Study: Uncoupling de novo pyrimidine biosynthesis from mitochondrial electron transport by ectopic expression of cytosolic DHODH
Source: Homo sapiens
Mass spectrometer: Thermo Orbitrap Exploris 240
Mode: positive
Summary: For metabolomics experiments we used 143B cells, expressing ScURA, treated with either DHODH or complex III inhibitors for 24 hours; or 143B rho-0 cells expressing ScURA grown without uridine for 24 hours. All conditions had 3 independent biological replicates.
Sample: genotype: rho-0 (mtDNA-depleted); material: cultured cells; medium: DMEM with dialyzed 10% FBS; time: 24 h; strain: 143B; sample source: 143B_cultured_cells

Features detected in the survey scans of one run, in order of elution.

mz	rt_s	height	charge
258.074	100	6.2e4	-
62.982	100	6.2e4	-
115.088	100	5.2e4	-
298.097	101	5.8e5	-
146.165	101	5.1e5	-
115.123	101	1.8e5	-
254.160	101	1.2e5	-
274.176	101	1.1e5	-
453.188	101	1.1e5	-
423.183	101	9.5e4	-
264.082	101	7.5e4	-
232.154	102	3.1e5	-
167.154	102	2.0e5	-
212.100	102	1.1e5	-
241.216	102	1.1e5	-
160.076	102	1.0e5	-
331.002	102	6.9e4	-
428.275	102	6.5e4	-
114.094	103	1.2e5	-
114.089	103	1.2e5	-
212.089	103	1.1e5	-
354.036	103	6.3e4	-
355.063	103	5.5e4	-
171.186	103	5.1e4	-
228.121	103	5.1e4	-
139.050	104	1.6e5	-
178.107	104	1.1e5	-
158.165	104	1.0e5	-
299.100	104	8.6e4	-
220.935	104	7.8e4	-
106.086	104	5.8e4	-
142.948	104	5.3e4	-
113.107	105	2.8e5	-
212.088	105	1.8e5	-
146.980	105	7.2e4	-
224.113	105	6.3e4	-
256.059	106	8.7e4	-
257.153	106	7.9e4	-
255.195	106	5.0e4	-
232.040	107	8.0e4	-
296.052	107	7.5e4	-
203.103	107	6.2e4	-
427.154	107	5.7e4	-
237.185	107	5.5e4	-
250.051	108	5.6e5	-
110.060	108	1.1e5	-
213.095	108	1.1e5	-
184.181	108	9.3e4	-
445.165	109	2.4e5	-
212.033	109	9.9e4	-
128.954	110	1.7e5	-
139.123	111	1.2e5	-
298.213	111	5.2e4	-
212.090	112	8.4e4	-
508.322	112	6.3e4	-
394.316	112	5.1e4	-
166.975	113	8.7e4	-
339.264	114	7.4e4	-
734.568	115	1.4e5	-
182.165	115	1.1e5	-
327.382	115	1.1e5	-
167.093	118	2.7e5	-
213.095	118	6.7e4	-
140.082	119	7.7e4	-
242.100	121	2.1e5	-
198.149	122	5.4e4	-
136.112	130	6.0e4	-
74.060	138	6.6e5	-
98.071	138	3.9e5	-
103.087	138	3.1e5	-
753.564	138	6.6e4	-
113.071	138	5.3e4	-
86.096	143	1.8e5	-
663.454	145	8.3e4	1
482.324	145	5.7e4	-
332.186	146	1.2e5	-
98.071	147	5.5e5	-
251.185	147	1.4e5	-
331.202	148	7.5e4	-
242.284	148	6.4e4	-
750.544	148	6.3e4	-
365.207	148	5.8e4	-
272.258	149	2.8e5	-
734.568	149	1.5e5	-
170.096	149	1.3e5	-
241.204	149	8.9e4	-
432.280	149	8.2e4	-
476.307	149	7.7e4	-
725.532	149	6.1e4	-
681.483	149	5.9e4	-
261.131	149	5.3e4	-
136.022	149	5.3e4	-
101.071	150	9.4e5	-
214.253	150	6.6e5	1
103.087	150	5.7e5	-
110.071	150	5.4e5	-
318.300	150	4.2e5	1
302.305	150	4.1e5	1
99.055	150	4.0e5	-
112.087	150	4.0e5	-
208.170	150	3.5e5	1
83.060	150	2.9e5	-
313.176	150	2.2e5	-
225.196	150	2.1e5	1
113.071	150	2.0e5	-
163.097	150	1.4e5	-
388.254	150	1.3e5	-
139.098	150	1.2e5	-
288.253	150	9.1e4	-
336.181	150	8.6e4	-
383.218	150	8.3e4	-
174.128	150	8.2e4	-
256.166	150	8.1e4	-
60.044	150	7.4e4	-
111.055	150	6.1e4	-
223.180	150	5.5e4	-
307.115	151	8.2e5	-
302.160	151	8.1e5	-
293.244	151	4.5e5	1
202.180	151	4.0e5	-
224.164	151	3.8e5	-
388.394	151	3.8e5	1
329.150	151	3.4e5	-
212.165	151	3.3e5	-
244.264	151	3.0e5	-
311.185	151	2.8e5	-
399.213	151	2.8e5	-
269.095	151	2.6e5	-
262.144	151	2.3e5	-
187.144	151	2.3e5	-
316.285	151	2.1e5	-
129.055	151	2.0e5	-
230.175	151	2.0e5	-
227.175	151	1.9e5	-
209.154	151	1.9e5	-
147.065	151	1.8e5	-
127.087	151	1.8e5	-
298.347	151	1.6e5	-
400.244	151	1.6e5	-
121.065	151	1.6e5	-
186.222	151	1.5e5	-
240.171	151	1.4e5	-
193.134	151	1.4e5	-
272.295	151	1.2e5	-
314.269	151	1.2e5	-
156.138	151	1.1e5	-
290.269	151	1.1e5	-
411.358	151	1.0e5	-
343.296	151	9.0e4	-
340.357	151	8.4e4	-
186.149	151	8.3e4	-
440.358	151	5.8e4	-
309.227	151	5.2e4	-
148.043	152	8.4e5	-
260.161	152	8.4e5	-
456.126	152	7.2e5	-
209.102	152	7.0e5	-
237.123	152	6.9e5	-
188.092	152	6.8e5	-
184.133	152	6.5e5	-
147.076	152	6.1e5	-
121.040	152	5.6e5	-
263.096	152	5.5e5	-
116.107	152	5.4e5	-
198.149	152	5.2e5	-
122.096	152	4.9e5	-
223.108	152	4.5e5	-
274.140	152	4.1e5	-
515.170	152	4.1e5	-
223.118	152	4.0e5	-
314.181	152	3.9e5	-
198.112	152	3.9e5	-
334.295	152	3.8e5	1
280.129	152	3.6e5	-
274.274	152	3.5e5	1
295.165	152	3.3e5	-
166.086	152	3.2e5	-
96.044	152	3.2e5	-
172.097	152	3.0e5	-
357.214	152	3.0e5	-
214.107	152	2.9e5	-
388.197	152	2.9e5	-
216.159	152	2.8e5	-
414.333	152	2.7e5	-
247.111	152	2.7e5	-
228.123	152	2.6e5	-
161.092	152	2.6e5	-
132.102	152	2.6e5	-
202.144	152	2.6e5	-
217.155	152	2.6e5	-
91.054	152	2.5e5	-
225.123	152	2.4e5	-
261.121	152	2.4e5	-
244.154	152	2.3e5	-
197.103	152	2.3e5	-
231.170	152	2.2e5	-
89.071	152	1.9e5	-
300.156	152	1.8e5	-
369.213	152	1.7e5	-
392.218	152	1.7e5	-
